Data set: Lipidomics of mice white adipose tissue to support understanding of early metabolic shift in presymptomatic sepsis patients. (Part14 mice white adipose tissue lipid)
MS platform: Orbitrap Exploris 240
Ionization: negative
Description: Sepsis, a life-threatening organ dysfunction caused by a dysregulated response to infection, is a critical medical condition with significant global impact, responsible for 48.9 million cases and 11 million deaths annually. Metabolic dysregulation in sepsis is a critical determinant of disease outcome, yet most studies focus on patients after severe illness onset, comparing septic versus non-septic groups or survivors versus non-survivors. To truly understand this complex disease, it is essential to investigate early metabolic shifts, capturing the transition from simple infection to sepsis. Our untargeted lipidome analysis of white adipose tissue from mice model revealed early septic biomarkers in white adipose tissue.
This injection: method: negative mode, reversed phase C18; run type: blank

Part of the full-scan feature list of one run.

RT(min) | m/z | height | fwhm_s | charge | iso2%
21.02 | 909.783 | 9.1e4 | 4 | - | -
21.02 | 552.858 | 9.0e4 | 5 | - | -
21.02 | 201.071 | 8.5e4 | 3 | - | -
21.02 | 572.852 | 8.4e4 | 13 | - | -
21.02 | 773.807 | 7.8e4 | 10 | - | -
21.02 | 476.921 | 7.6e4 | 5 | - | -
21.02 | 816.858 | 7.5e4 | 3 | - | -
21.02 | 931.774 | 7.5e4 | 5 | 1 | -
21.02 | 639.857 | 6.6e4 | 10 | - | -
21.02 | 637.833 | 6.5e4 | 9 | - | -
21.03 | 248.960 | 1.9e6 | 9 | 1 | -
21.03 | 316.948 | 1.9e6 | 7 | 1 | -
21.03 | 384.935 | 1.4e6 | 7 | 1 | -
21.03 | 588.897 | 1.4e6 | 5 | 1 | 5
21.03 | 452.923 | 1.4e6 | 7 | 1 | -
21.03 | 362.941 | 1.2e6 | 7 | 1 | 16
21.03 | 520.910 | 1.2e6 | 7 | 1 | -
21.03 | 226.966 | 1.0e6 | 9 | 1 | 13
21.03 | 294.953 | 9.2e5 | 7 | 1 | 14
21.03 | 656.885 | 8.2e5 | 5 | 1 | -
21.03 | 582.880 | 5.8e5 | 6 | - | -
21.03 | 724.872 | 5.7e5 | 5 | 1 | -
21.03 | 514.893 | 5.3e5 | 7 | - | -
21.03 | 604.871 | 5.0e5 | 5 | - | -
21.03 | 650.867 | 4.9e5 | 7 | 1 | -
21.03 | 566.903 | 4.7e5 | 5 | 1 | 17
21.03 | 430.928 | 4.6e5 | 6 | 1 | 15
21.03 | 672.859 | 3.8e5 | 5 | - | -
21.03 | 536.884 | 3.8e5 | 6 | - | -
21.03 | 786.841 | 3.3e5 | 5 | 1 | -
21.03 | 854.829 | 3.3e5 | 5 | 1 | -
21.03 | 498.915 | 3.2e5 | 6 | 1 | 16
21.03 | 468.896 | 3.1e5 | 5 | - | -
21.03 | 860.848 | 3.1e5 | 5 | - | -
21.03 | 808.833 | 2.9e5 | 5 | - | -
21.03 | 838.853 | 2.1e5 | 5 | 1 | -
21.03 | 734.828 | 2.1e5 | 6 | - | -
21.03 | 666.841 | 2.0e5 | 7 | - | -
21.03 | 802.816 | 1.8e5 | 5 | 1 | -
21.03 | 400.909 | 1.8e5 | 6 | - | -
21.03 | 922.816 | 1.7e5 | 6 | 1 | -
21.03 | 254.917 | 1.6e5 | 9 | - | -
21.03 | 944.808 | 1.6e5 | 7 | 1 | -
21.03 | 730.821 | 1.3e5 | 5 | - | -
21.03 | 870.803 | 1.3e5 | 5 | 1 | -
21.03 | 938.789 | 1.2e5 | 5 | - | -
21.03 | 764.848 | 1.2e5 | 7 | - | -
21.03 | 662.832 | 1.2e5 | 10 | - | -
21.03 | 934.785 | 1.2e5 | 5 | - | -
21.03 | 1002.772 | 1.0e5 | 7 | - | -
21.03 | 844.802 | 9.9e4 | 7 | - | -
21.03 | 756.821 | 9.6e4 | 6 | - | -
21.03 | 824.809 | 9.3e4 | 4 | - | -
21.03 | 977.769 | 9.2e4 | 5 | - | -
21.03 | 1058.790 | 9.0e4 | 5 | - | -
21.03 | 692.849 | 9.0e4 | 7 | - | -
21.03 | 896.810 | 8.9e4 | 4 | - | -
21.03 | 1000.765 | 8.8e4 | 5 | - | -
21.03 | 776.816 | 8.5e4 | 7 | - | -
21.03 | 708.827 | 8.3e4 | 11 | - | -
21.03 | 960.785 | 8.3e4 | 5 | 1 | 66
21.03 | 620.845 | 8.2e4 | 7 | - | -
21.03 | 688.833 | 8.1e4 | 7 | - | -
21.03 | 900.821 | 8.0e4 | 5 | - | -
21.03 | 1142.752 | 7.7e4 | 5 | - | -
21.03 | 1052.776 | 7.2e4 | 3 | - | -
21.03 | 980.779 | 7.1e4 | 5 | - | -
21.03 | 950.761 | 6.8e4 | 5 | - | -
21.04 | 378.918 | 7.6e5 | 9 | - | -
21.04 | 242.943 | 5.2e5 | 29 | - | -
21.04 | 718.854 | 4.4e5 | 6 | 1 | -
21.04 | 446.905 | 4.4e5 | 8 | - | -
21.04 | 310.931 | 3.9e5 | 15 | - | -
21.04 | 503.881 | 1.9e5 | 15 | - | -
21.04 | 712.837 | 1.7e5 | 9 | - | -
21.04 | 644.850 | 1.6e5 | 15 | 1 | -
21.04 | 332.922 | 1.6e5 | 5 | - | -
21.04 | 560.886 | 1.5e5 | 11 | - | -
21.04 | 780.825 | 1.4e5 | 7 | 1 | -
21.04 | 848.812 | 1.3e5 | 6 | - | -
21.04 | 696.860 | 1.2e5 | 9 | - | -
21.04 | 1006.777 | 1.2e5 | 5 | 1 | -
21.04 | 916.799 | 1.1e5 | 5 | - | -
21.04 | 928.772 | 9.4e4 | 6 | - | -
21.04 | 860.783 | 9.3e4 | 9 | - | -
21.04 | 912.790 | 9.1e4 | 7 | - | -
21.04 | 458.879 | 9.0e4 | 3 | - | -
21.04 | 892.795 | 8.0e4 | 4 | - | -
21.04 | 996.759 | 7.9e4 | 9 | - | -
21.04 | 640.840 | 7.7e4 | 12 | - | -
21.04 | 462.879 | 7.7e4 | 9 | - | -
21.04 | 1132.734 | 7.5e4 | 5 | - | -
21.04 | 705.820 | 7.4e4 | 10 | - | -
21.04 | 1074.766 | 7.0e4 | 5 | - | -
21.04 | 707.844 | 6.8e4 | 9 | - | -
21.04 | 1080.783 | 6.5e4 | 3 | - | -
21.04 | 882.772 | 5.9e4 | 7 | - | -
21.04 | 736.832 | 5.6e4 | 6 | - | -
21.04 | 954.765 | 5.6e4 | 5 | - | -
21.05 | 322.904 | 1.2e5 | 7 | - | -
